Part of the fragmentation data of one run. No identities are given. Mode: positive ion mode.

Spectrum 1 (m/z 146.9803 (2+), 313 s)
strong (>30%): 64.928 123.965
medium (5-30%): 88.360 114.525 121.337 146.980 154.044 163.384
weak (<5%): 53.199

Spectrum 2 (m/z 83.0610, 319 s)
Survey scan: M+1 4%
strong (>30%): 59.395 74.134 75.240 83.061

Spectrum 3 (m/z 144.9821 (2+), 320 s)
strong (>30%): 62.930 121.966
medium (5-30%): 103.956 144.982
weak (<5%): 133.840

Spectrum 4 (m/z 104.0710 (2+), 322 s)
strong (>30%): 57.034 86.061 115.405
medium (5-30%): 54.680 78.266 113.810

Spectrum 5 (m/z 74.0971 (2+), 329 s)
strong (>30%): 74.097
weak (<5%): 57.045 75.752 78.268

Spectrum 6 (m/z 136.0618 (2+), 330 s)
strong (>30%): 136.062
medium (5-30%): 119.036
weak (<5%): 55.420 56.549 63.318 66.770 91.054 94.041 98.878 111.102

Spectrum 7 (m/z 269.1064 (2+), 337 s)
strong (>30%): 136.062 137.066 269.107
weak (<5%): 119.036 120.040

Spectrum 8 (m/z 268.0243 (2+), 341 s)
strong (>30%): 136.062
weak (<5%): 119.036

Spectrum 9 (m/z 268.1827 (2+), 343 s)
strong (>30%): 136.062
weak (<5%): 119.035

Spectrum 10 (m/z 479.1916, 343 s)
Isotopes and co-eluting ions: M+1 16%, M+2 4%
strong (>30%): 212.095
medium (5-30%): 72.081
weak (<5%): 58.066 90.092 123.011 479.192

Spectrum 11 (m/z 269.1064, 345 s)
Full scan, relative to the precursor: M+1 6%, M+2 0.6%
strong (>30%): 136.062 137.066 269.107
weak (<5%): 57.034 119.036 120.040

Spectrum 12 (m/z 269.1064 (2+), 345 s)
strong (>30%): 136.062 137.066 269.107
weak (<5%): 57.034 119.036 120.040

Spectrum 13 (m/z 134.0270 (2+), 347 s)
strong (>30%): 88.022
medium (5-30%): 58.996 134.027
weak (<5%): 61.012 86.991 105.001

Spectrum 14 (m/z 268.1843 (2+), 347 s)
strong (>30%): 136.062
weak (<5%): 119.036

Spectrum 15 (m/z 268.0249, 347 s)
strong (>30%): 136.062
weak (<5%): 119.036

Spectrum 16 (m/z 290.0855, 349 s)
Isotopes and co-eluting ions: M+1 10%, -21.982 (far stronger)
strong (>30%): 290.086
weak (<5%): 110.128 133.844 161.174

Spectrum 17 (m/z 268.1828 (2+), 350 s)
strong (>30%): 136.062
weak (<5%): 119.036

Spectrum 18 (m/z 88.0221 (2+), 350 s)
strong (>30%): 58.996 88.022
medium (5-30%): 61.011
weak (<5%): 57.988

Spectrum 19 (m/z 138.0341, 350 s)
strong (>30%): 91.026
medium (5-30%): 61.003 138.035
weak (<5%): 62.015 70.997 108.011

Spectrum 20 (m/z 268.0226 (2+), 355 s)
strong (>30%): 136.062
weak (<5%): 119.036

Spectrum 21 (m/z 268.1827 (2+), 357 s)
strong (>30%): 136.062
weak (<5%): 119.036

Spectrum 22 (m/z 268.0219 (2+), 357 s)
strong (>30%): 136.062
weak (<5%): 119.036

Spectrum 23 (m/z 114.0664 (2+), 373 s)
strong (>30%): 114.067
medium (5-30%): 86.072
weak (<5%): 51.853 52.156 56.568 62.915 72.045 80.243 129.443

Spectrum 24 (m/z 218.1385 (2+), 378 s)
strong (>30%): 85.029 218.139
medium (5-30%): 60.082 159.065
weak (<5%): 57.034 144.102

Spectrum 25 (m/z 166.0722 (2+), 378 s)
strong (>30%): 166.072
medium (5-30%): 124.051 149.046
weak (<5%): 55.030 67.030 69.045 79.030 94.041 95.523 96.056 107.025 120.081 121.051 124.087 142.061

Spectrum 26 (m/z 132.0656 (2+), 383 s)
strong (>30%): 90.056
medium (5-30%): 56.475 64.119 82.898 88.135 92.553 100.529 104.130 115.406

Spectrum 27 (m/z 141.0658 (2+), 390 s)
strong (>30%): 95.061
medium (5-30%): 68.050 141.066

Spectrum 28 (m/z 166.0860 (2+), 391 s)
strong (>30%): 120.081
medium (5-30%): 103.055 124.051 149.046
weak (<5%): 79.055 93.071 131.049

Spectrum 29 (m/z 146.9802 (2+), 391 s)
strong (>30%): 64.928 123.965
medium (5-30%): 64.900 100.526 146.981
weak (<5%): 98.360

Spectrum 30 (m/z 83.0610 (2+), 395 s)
strong (>30%): 51.076 52.083 77.242 83.061
medium (5-30%): 51.652

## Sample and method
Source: Mus musculus
Acquired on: Thermo Q Exactive HF hybrid Orbitrap
Health: normal control
Strain: C57BL/6J
Material: Retina
Method: HILIC; SeQuant ZIC-pHILIC (150 x 2.1mm, 5um)
Extract: 80% methanol
Time: postnatal day 10
Treatment: vehicle (PBS)
Data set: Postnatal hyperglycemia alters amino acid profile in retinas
